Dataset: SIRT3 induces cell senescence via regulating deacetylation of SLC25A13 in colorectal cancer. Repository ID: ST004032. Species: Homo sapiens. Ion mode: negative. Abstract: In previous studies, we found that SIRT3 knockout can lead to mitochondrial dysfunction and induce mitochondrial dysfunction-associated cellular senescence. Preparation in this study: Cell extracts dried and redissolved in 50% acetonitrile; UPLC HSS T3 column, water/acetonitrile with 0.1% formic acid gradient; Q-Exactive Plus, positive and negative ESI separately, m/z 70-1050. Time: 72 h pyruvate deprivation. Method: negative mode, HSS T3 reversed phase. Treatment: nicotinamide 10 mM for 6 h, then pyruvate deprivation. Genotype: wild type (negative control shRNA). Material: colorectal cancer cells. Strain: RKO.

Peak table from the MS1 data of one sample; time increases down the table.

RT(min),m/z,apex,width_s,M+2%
10.61,281.247,1.9e5,26,-
10.61,241.572,1.7e5,29,-
10.61,133.039,1.6e5,13,-
10.62,459.164,1.8e5,7,-
10.64,309.173,9.4e5,51,-
10.64,505.169,2.8e5,11,-
10.64,376.269,2.1e5,4,-
10.64,185.117,1.7e5,25,-
10.64,544.340,1.6e5,20,-
10.66,464.313,1.5e6,56,-
10.66,931.613,1.2e6,34,-
10.66,640.359,1.9e5,20,-
10.66,624.289,1.9e5,29,-
10.67,165.977,1.0e6,6,-
10.67,181.972,4.6e5,6,-
10.67,154.989,4.5e5,5,-
10.67,285.206,1.8e5,13,-
10.67,146.922,1.6e5,12,-
10.69,625.306,1.7e5,31,-
10.69,480.271,1.6e5,16,-
10.70,183.003,8.0e5,6,-
10.70,578.356,3.9e5,36,-
10.70,151.038,3.4e5,9,-
10.70,938.501,2.7e5,4,-
10.70,570.275,2.1e5,22,-
10.70,159.028,1.9e5,21,-
10.70,187.132,1.9e5,12,-
10.70,540.396,1.6e5,16,-
10.72,229.143,8.1e5,6,-
10.72,540.273,3.3e5,24,-
10.72,182.008,3.0e5,19,-
10.72,887.554,2.3e5,20,-
10.72,160.050,1.6e5,11,-
10.72,89.924,1.6e5,79,-
10.74,387.285,9.9e5,6,-
10.74,475.196,5.3e5,6,-
10.74,688.259,4.4e5,27,50
10.74,510.289,2.6e5,41,-
10.74,760.477,2.0e5,20,-
10.74,487.159,1.9e5,10,-
